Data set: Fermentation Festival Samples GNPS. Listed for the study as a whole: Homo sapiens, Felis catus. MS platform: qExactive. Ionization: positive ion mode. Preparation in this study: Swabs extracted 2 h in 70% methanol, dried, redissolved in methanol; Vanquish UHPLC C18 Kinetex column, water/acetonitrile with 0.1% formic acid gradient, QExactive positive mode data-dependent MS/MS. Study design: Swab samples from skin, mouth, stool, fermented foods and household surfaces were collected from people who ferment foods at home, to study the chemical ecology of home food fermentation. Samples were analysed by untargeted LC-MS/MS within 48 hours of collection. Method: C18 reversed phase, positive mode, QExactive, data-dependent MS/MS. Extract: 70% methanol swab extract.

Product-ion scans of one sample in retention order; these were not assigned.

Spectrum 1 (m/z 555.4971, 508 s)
strong (>30%): 107.086 109.101 111.117 119.086 121.101 123.117 133.101 135.117 137.133 141.127 147.117 149.133 151.112 161.132 163.148 165.128 175.148 189.164 245.226 253.252 263.237
medium (5-30%): 105.070 125.096 125.133 137.096 151.148 155.143 165.164 167.143 179.143 179.179 181.158 193.159 207.174 281.246 299.257

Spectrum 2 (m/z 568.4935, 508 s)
strong (>30%): 105.070 107.086 109.101 119.086 121.101 125.096 133.101 135.117 151.075 161.132 163.112 277.216 295.225
medium (5-30%): 109.065 111.081 123.117 137.096 139.112 145.101 147.117 149.059 149.132 151.111 155.106 157.101 159.116 165.127 173.117 175.112 177.127 179.143 185.132 189.112 193.122 221.153 385.309

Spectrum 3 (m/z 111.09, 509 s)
strong (>30%): 111.092
weak (<5%): 106.015

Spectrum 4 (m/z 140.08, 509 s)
strong (>30%): 116.972 122.071 140.082
medium (5-30%): 123.092

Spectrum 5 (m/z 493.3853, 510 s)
strong (>30%): 381.261 493.386
medium (5-30%): 269.135
weak (<5%): 223.130

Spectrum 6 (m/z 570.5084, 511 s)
strong (>30%): 169.122 183.138 279.232
medium (5-30%): 109.101 121.102 123.117 127.112 135.117 137.132 141.127 153.127 169.159 233.225 243.210 251.236 261.221
weak (<5%): 107.086 119.086 133.101 137.096 147.117 149.133 151.148 155.143 163.148 165.127 173.132 179.143 187.148 195.138 209.153

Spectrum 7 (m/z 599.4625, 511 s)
strong (>30%): 343.222 599.462
medium (5-30%): 301.210 317.208
weak (<5%): 109.102 245.227 315.156 581.450

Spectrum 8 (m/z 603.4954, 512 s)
strong (>30%): 603.495
medium (5-30%): 319.187 321.239
weak (<5%): 227.200 319.224

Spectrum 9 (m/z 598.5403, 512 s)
strong (>30%): 109.102 111.117 121.102 123.117 133.101 147.117 149.132 155.143 161.133 165.127 175.148 245.226 263.237 299.257
medium (5-30%): 107.086 111.081 119.086 125.133 133.086 135.117 137.096 137.133 141.127 151.112 163.148 165.164 169.123 179.143 181.159 183.137 189.163 193.159 253.252 255.231 281.247 342.210

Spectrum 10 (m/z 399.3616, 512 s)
strong (>30%): 109.065 381.351 399.361
medium (5-30%): 107.086 109.101 111.117 121.101 123.081 123.117 133.101 135.117 145.101 147.117 149.132 159.117 161.132 163.111 163.148 173.133 177.127 177.163 187.148 191.179 201.163 205.195 213.164 227.179 241.195 255.211 303.305 341.320
weak (<5%): 137.133 149.096 199.148 259.205 297.257

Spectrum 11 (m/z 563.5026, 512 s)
strong (>30%): 105.070 107.086 109.102 111.117 119.085 121.101 123.117 133.101 135.117 147.116 149.132 161.133 163.148 175.148 223.130 245.226
medium (5-30%): 111.081 123.081 125.096 125.133 137.096 137.132 141.127 151.112 151.149 153.127 165.127 165.163 179.142 189.163 207.175 227.199 228.204 263.237 436.098 447.343

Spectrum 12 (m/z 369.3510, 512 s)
strong (>30%): 109.101 135.117 147.117 149.132 161.132 175.148 369.351
medium (5-30%): 105.070 107.085 111.117 119.086 121.101 123.117 133.101 137.132 151.148 159.116 163.148 165.163 179.180 187.148 189.164 193.195 201.163 203.179 205.195 215.179 217.195 229.195 233.226 243.210 247.242 257.227 259.241 273.256 287.273

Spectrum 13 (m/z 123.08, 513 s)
strong (>30%): 123.079
weak (<5%): 112.661

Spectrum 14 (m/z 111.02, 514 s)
strong (>30%): 111.092
weak (<5%): 110.072 111.044 111.055 111.068

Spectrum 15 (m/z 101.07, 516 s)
strong (>30%): 101.035 101.071 101.108
medium (5-30%): 101.079

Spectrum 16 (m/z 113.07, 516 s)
strong (>30%): 113.071 113.090 113.107
medium (5-30%): 113.060 113.084

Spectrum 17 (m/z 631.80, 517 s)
strong (>30%): 319.187 585.532
medium (5-30%): 117.091 319.224 325.273 326.276 375.250
weak (<5%): 109.102 154.978 175.133 276.019 297.195 332.071 426.270 491.188

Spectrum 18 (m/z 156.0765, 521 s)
strong (>30%): 110.071
medium (5-30%): 112.087 114.066 139.074 156.079
weak (<5%): 109.063 113.107 114.103 115.106 123.079 133.073 139.123

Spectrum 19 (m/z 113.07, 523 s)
strong (>30%): 113.071
weak (<5%): 102.134

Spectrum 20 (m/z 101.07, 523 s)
strong (>30%): 101.035 101.071 101.108
medium (5-30%): 101.079

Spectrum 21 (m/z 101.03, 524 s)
strong (>30%): 101.035 101.071 101.108
medium (5-30%): 101.079

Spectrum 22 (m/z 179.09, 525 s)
strong (>30%): 137.082
medium (5-30%): 138.103 179.093
weak (<5%): 110.071 120.056 121.077 136.087 161.082 162.103

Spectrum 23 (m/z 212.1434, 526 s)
strong (>30%): 212.143
medium (5-30%): 120.081 181.101
weak (<5%): 132.867

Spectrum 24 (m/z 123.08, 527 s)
strong (>30%): 123.079
weak (<5%): 105.034 116.941

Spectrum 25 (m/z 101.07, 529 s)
strong (>30%): 101.035 101.071 101.108
medium (5-30%): 101.079

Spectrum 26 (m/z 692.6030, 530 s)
strong (>30%): 255.231
medium (5-30%): 282.315 520.581 538.591
weak (<5%): 492.550 522.597

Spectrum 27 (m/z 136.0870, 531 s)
strong (>30%): 136.087
medium (5-30%): 109.076 119.061
weak (<5%): 108.057 109.011 121.063

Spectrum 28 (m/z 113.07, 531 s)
strong (>30%): 113.071 113.090 113.107
medium (5-30%): 113.060 113.084

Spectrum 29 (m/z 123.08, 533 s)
strong (>30%): 123.079 123.092
medium (5-30%): 123.116

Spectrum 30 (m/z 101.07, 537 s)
strong (>30%): 101.035 101.071 101.108
medium (5-30%): 101.079

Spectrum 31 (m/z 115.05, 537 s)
strong (>30%): 115.051 115.076 115.087 115.095
medium (5-30%): 115.123

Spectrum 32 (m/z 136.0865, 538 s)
strong (>30%): 136.087
medium (5-30%): 109.076 119.061
weak (<5%): 107.061 109.011 121.063

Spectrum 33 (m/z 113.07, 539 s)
strong (>30%): 113.071
weak (<5%): 111.092

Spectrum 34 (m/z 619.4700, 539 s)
strong (>30%): 211.094 283.263 284.266 619.468
medium (5-30%): 209.078
weak (<5%): 269.248 270.251

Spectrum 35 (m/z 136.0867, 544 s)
strong (>30%): 136.087
medium (5-30%): 109.076 119.060
weak (<5%): 107.061 121.051

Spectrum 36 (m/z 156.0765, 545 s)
strong (>30%): 110.071
medium (5-30%): 114.066 139.074 156.079
weak (<5%): 111.092 112.088 139.122

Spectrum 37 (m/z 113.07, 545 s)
strong (>30%): 113.071
weak (<5%): 104.021

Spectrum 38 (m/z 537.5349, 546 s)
strong (>30%): 282.279
medium (5-30%): 281.295 299.305

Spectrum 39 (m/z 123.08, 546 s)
strong (>30%): 123.079
weak (<5%): 108.056 116.035

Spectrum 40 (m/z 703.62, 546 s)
strong (>30%): 309.278 310.282
weak (<5%): 117.091 283.263 293.207 321.239 615.493
